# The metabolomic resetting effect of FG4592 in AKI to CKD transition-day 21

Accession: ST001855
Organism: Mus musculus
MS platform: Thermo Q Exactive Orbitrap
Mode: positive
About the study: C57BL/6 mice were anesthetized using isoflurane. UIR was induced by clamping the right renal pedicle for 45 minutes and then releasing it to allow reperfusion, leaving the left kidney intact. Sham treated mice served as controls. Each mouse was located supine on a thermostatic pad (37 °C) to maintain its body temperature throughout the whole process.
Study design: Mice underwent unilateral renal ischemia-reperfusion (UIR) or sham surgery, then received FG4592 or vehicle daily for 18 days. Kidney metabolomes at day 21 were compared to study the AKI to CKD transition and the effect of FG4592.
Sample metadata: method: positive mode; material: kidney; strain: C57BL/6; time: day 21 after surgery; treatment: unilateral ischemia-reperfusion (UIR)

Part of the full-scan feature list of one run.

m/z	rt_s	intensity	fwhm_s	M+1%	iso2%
188.0	671	2.2e5	11	-	-
137.0	673	2.1e6	6	14	-
123.1	673	1.1e6	51	-	-
268.2	673	6.7e5	5	-	-
498.4	673	3.6e5	8	-	-
164.1	673	2.5e5	47	-	-
290.2	673	2.5e5	6	-	-
142.1	673	2.3e5	318	-	-
133.1	673	2.0e5	9	-	-
331.2	674	1.0e6	6	-	-
146.1	674	4.2e5	13	-	-
111.1	674	3.2e5	84	-	-
129.1	674	2.7e5	14	-	-
185.1	674	2.3e5	20	-	-
988.6	674	2.0e5	20	-	-
296.2	676	3.3e6	4	7	-
342.2	676	1.2e6	8	26	-
277.2	676	8.1e5	9	-	-
158.1	676	4.8e5	27	-	-
158.1	676	3.7e5	20	-	-
206.1	676	3.0e5	6	-	-
181.0	676	2.9e5	8	-	-
187.1	676	2.8e5	11	-	-
135.1	676	2.5e5	6	-	-
110.1	676	2.4e5	9	-	-
116.1	677	2.6e6	7	-	-
139.0	677	8.2e5	56	-	-
130.1	677	5.8e5	7	-	-
121.0	677	3.5e5	18	-	-
524.4	677	2.5e5	20	-	-
152.1	677	2.3e5	55	-	-
122.1	677	2.2e5	30	-	-
101.1	679	1.8e6	6	-	-
101.1	679	1.1e6	9	-	-
136.0	679	7.2e5	110	-	-
114.1	679	5.6e5	15	-	-
144.1	679	5.0e5	6	-	-
228.2	679	4.3e5	17	-	-
138.1	679	4.2e5	89	-	-
312.2	680	2.4e6	6	-	-
171.1	680	2.0e6	7	11	-
144.1	680	1.1e6	24	-	-
169.1	680	6.2e5	6	-	-
159.1	680	5.3e5	6	-	-
237.2	680	2.7e5	20	-	-
334.3	680	2.4e5	8	-	-
200.0	682	8.0e5	8	-	-
169.1	682	3.4e5	8	-	-
128.1	683	8.9e5	43	-	-
219.2	683	7.5e5	9	-	-
178.1	683	2.3e5	12	-	-
132.1	685	3.0e6	26	7	-
116.1	685	2.4e6	21	-	-
356.3	685	1.2e6	6	18	-
112.0	685	1.0e6	6	11	-
101.1	685	8.4e5	9	-	-
156.1	685	3.3e5	6	-	-
471.4	685	3.3e5	9	-	-
198.0	685	2.0e5	11	-	-
171.1	686	2.0e6	11	-	-
306.2	686	1.2e6	5	-	-
286.2	686	1.1e6	8	-	-
88.1	686	4.8e5	6	-	-
119.1	686	3.6e5	70	-	-
129.1	686	2.8e5	8	-	-
99.1	686	2.1e5	27	-	-
313.2	688	2.7e6	6	21	-
378.3	688	1.7e6	5	-	-
224.1	688	6.1e5	11	-	-
312.2	688	5.1e5	6	-	-
316.2	688	5.0e5	18	-	-
158.1	688	4.7e5	20	18	-
111.1	688	3.6e5	20	-	-
216.2	688	2.4e5	11	-	-
257.3	688	2.3e5	23	-	-
114.1	689	1.4e6	11	-	-
144.1	689	1.1e6	8	-	-
155.1	689	9.5e5	6	-	-
244.2	689	8.5e5	5	-	-
140.1	689	8.2e5	44	-	-
335.2	689	6.1e5	15	21	-
144.1	689	5.3e5	8	-	-
353.2	689	4.1e5	14	-	-
393.2	689	3.7e5	17	23	-
128.1	689	3.5e5	27	-	-
169.1	689	2.0e5	35	-	-
171.1	691	2.0e6	9	-	-
136.1	691	1.0e6	24	-	-
181.0	691	5.3e5	17	-	-
206.1	691	2.6e5	18	-	-
132.1	692	4.4e5	32	-	-
110.1	692	2.0e5	18	-	-
132.1	694	3.0e6	6	-	-
224.1	694	5.6e5	12	-	-
107.1	694	5.3e5	34	-	-
141.1	694	4.5e5	18	-	-
466.2	694	3.7e5	8	-	-
304.3	694	2.7e5	7	-	-
101.1	695	2.0e6	54	-	-
194.1	695	6.8e5	18	-	-
